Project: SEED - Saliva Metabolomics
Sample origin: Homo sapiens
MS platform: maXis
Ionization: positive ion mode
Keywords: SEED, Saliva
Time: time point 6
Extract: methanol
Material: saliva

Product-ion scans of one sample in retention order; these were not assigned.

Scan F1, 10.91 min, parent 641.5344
641.5375:999 311.2950:129 639.4064:90 639.4580:68 255.1222:55

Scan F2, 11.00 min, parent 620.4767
562.5189:999 563.5229:426 540.0080:189 80.9491:95 477.9925:83 475.9923:63 558.0122:59 415.9713:59 455.9893:54 564.5233:51 393.9695:47 123.0443:40 617.4590:35

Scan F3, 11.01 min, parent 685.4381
685.4382:999

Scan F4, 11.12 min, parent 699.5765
699.5770:999 697.6401:79 299.0651:57 355.0748:48 697.6021:45 429.1017:43 206.8925:42 123.0402:41

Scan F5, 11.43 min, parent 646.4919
588.5356:999 589.5381:572 80.9486:156 590.5364:70 577.4893:65 209.0799:60 643.5373:54 578.4858:50 643.5933:47

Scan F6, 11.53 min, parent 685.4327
685.4374:999 683.6363:77 181.0842:74 683.5933:54 237.1119:54 193.0813:49 123.0408:47 560.5281:46

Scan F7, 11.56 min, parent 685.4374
685.4381:999 682.5668:178 683.5718:53 683.6234:53 325.1616:48

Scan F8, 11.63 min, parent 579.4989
579.4948:999 577.3905:116 122.0328:53 307.1534:48 235.1302:46

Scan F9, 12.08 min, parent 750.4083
709.3813:999 711.3817:521 710.3851:502 712.3840:190 713.3837:37

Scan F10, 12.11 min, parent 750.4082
709.3818:999 711.3820:522 710.3848:493 712.3835:188 713.3875:34
